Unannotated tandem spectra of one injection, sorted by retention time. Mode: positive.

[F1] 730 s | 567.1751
big peaks (> 30 %): 227.0042,363.0139,431.0172
mid-size peaks (10–30 %): 159.0023,228.0069,295.0077
small peaks (≤ 10 %): 211.2262,296.0149,364.0141,499.0320,523.6687,529.9443,565.4700,565.5837

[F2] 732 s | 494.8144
big peaks (> 30 %): 226.9490
mid-size peaks (10–30 %): 294.9380,362.9252
small peaks (≤ 10 %): 48.0396,220.9840,242.2419,242.2790,244.2901,279.1511,300.0393,378.8270,471.7917,492.2244,493.2296

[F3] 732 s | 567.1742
big peaks (> 30 %): 158.9621,226.9497,362.9236
mid-size peaks (10–30 %): 294.9351,363.9263,430.9161,498.8928,565.3789
small peaks (≤ 10 %): 90.9786,195.1042,227.9504,431.9108,532.8012,564.3699

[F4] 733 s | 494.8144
big peaks (> 30 %): 227.0065
mid-size peaks (10–30 %): 159.0023,363.0118
small peaks (≤ 10 %): 146.1532,218.9756,243.1763,295.0160,357.2380,375.8168,396.8778,431.0221,435.6821,492.6688,493.2690

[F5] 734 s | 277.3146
big peaks (> 30 %): 219.1612,248.1949,256.1198,275.1730

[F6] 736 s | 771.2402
big peaks (> 30 %): 226.9495,362.9265,430.9131,498.8993,566.8824
mid-size peaks (10–30 %): 90.9757,158.9617,227.9477,363.9268,634.8753,702.9274,728.4630
small peaks (≤ 10 %): 636.8727,702.8575

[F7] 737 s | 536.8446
big peaks (> 30 %): 105.0847,183.1992,200.9477,226.9495,265.9529,265.9706,284.2973,285.2949,336.9194,353.3694,377.2218,453.7832,457.2783,492.5412

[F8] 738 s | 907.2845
big peaks (> 30 %): 226.9503,294.9336,362.9229,430.9168
mid-size peaks (10–30 %): 498.8948,563.2666,566.8921,631.2470,633.2434,634.8730,702.8681,770.8528,771.8573,904.5616

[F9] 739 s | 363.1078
big peaks (> 30 %): 158.9632,226.9498
small peaks (≤ 10 %): 90.9779,105.1175,117.9578,158.9977,159.9644,227.0266,227.9530,228.9538,233.1107,320.1454,361.1476,361.2235

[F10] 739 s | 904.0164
big peaks (> 30 %): 226.9487,770.8553
mid-size peaks (10–30 %): 158.9592,362.9231,401.9533,430.9141,559.2394,566.8874,607.2560,625.2676,634.8768,702.8694,885.5535,901.5500

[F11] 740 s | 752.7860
big peaks (> 30 %): 709.3802,710.3860,711.3820
mid-size peaks (10–30 %): 712.3782
small peaks (≤ 10 %): 158.9612,226.9510,362.9272,430.9107,693.3514,695.3479,709.4734,713.3836,714.3868,750.3936

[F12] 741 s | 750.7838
big peaks (> 30 %): 709.3819,710.3837,711.3828
mid-size peaks (10–30 %): 226.9506,712.3795
small peaks (≤ 10 %): 430.9116,686.4462,693.3400,705.5016,710.4872,713.3802,746.8488,747.8456,748.5088

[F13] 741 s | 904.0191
big peaks (> 30 %): 226.9507,702.8666,770.8503,901.5472
mid-size peaks (10–30 %): 158.9644,362.9248,430.9130,547.2330,565.2380,590.2437,625.2562,634.8802,883.5401,884.5253

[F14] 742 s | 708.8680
big peaks (> 30 %): 439.2033,495.2673,551.3260,552.3343,663.4543,664.4576
mid-size peaks (10–30 %): 226.9484,440.2049,496.2669,509.1428,607.3888,665.4584,707.1293
small peaks (≤ 10 %): 705.5110

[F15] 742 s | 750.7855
big peaks (> 30 %): 709.3814,710.3842,711.3819
mid-size peaks (10–30 %): 712.3843
small peaks (≤ 10 %): 226.9513,685.4313,686.4358,693.3450,694.3552,705.4990,713.3834,746.8497

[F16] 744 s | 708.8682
big peaks (> 30 %): 439.2022,495.2664,551.3284,663.4564
mid-size peaks (10–30 %): 496.2674,552.3309,607.3862,664.4587,665.4586
small peaks (≤ 10 %): 226.9523,383.1397,440.2046,497.2684,608.3962

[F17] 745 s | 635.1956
big peaks (> 30 %): 226.9502,362.9224,430.9128
mid-size peaks (10–30 %): 158.9628,294.9353,498.8962,633.4138
small peaks (≤ 10 %): 228.9535,363.9264,364.9292,364.9604,431.9121,499.9036,631.4401

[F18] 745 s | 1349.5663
big peaks (> 30 %): 685.4359,686.4382
mid-size peaks (10–30 %): 687.4424,1347.8948
small peaks (≤ 10 %): 226.9464,355.0645,362.9270,430.9103,431.9150,453.1389,567.9223,634.8690,1178.7900,1268.7936

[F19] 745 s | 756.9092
big peaks (> 30 %): 685.4341,712.3791
mid-size peaks (10–30 %): 686.4396,687.4448,711.3806,713.3836,753.4178,754.4260
small peaks (≤ 10 %): 65.9943,226.9460,265.9674,362.6908,584.3990,663.4451

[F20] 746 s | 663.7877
big peaks (> 30 %): 226.9477,362.9255,439.1987,495.2635,496.2661,607.3851,608.3898
mid-size peaks (10–30 %): 383.1371,388.8447,430.9128,551.3246,552.3355,661.4583,661.9609

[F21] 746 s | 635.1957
big peaks (> 30 %): 158.9641,226.9488,362.9250,430.9113
mid-size peaks (10–30 %): 294.9399,498.9018,633.4133
small peaks (≤ 10 %): 90.9784,159.0090,363.9343,365.1158,425.7545,430.7644,569.3097

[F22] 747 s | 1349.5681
big peaks (> 30 %): 685.4330,686.4354
mid-size peaks (10–30 %): 226.9518,566.8804,687.4453,688.4357,1347.8866
small peaks (≤ 10 %): 359.3068,420.8870,430.9137,461.2343,760.8176,985.7791,1016.6151

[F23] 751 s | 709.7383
big peaks (> 30 %): 227.0641,495.5160,551.6063,663.7859,664.7946
mid-size peaks (10–30 %): 363.1080,371.3616,431.1315,439.4289,496.5185,497.5275,607.6904,607.7326,707.5159

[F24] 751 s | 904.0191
big peaks (> 30 %): 227.0635,589.5466,607.5614,608.5629,625.5791,904.0189
mid-size peaks (10–30 %): 431.1299,547.5074,575.5181,624.5703,626.5793,635.2040,703.2155,771.2366

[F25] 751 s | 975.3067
big peaks (> 30 %): 227.0644,363.1064,431.1263
mid-size peaks (10–30 %): 159.0426,295.0847,567.1714,635.1902,703.2141,771.2438,839.2594
small peaks (≤ 10 %): 266.1007,745.2264,774.0729,873.2836

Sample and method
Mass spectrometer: maXis
Run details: method: LC-ESI-qToF MS/MS, maXis; run type: blank
Data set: Cyanobacteria
Repository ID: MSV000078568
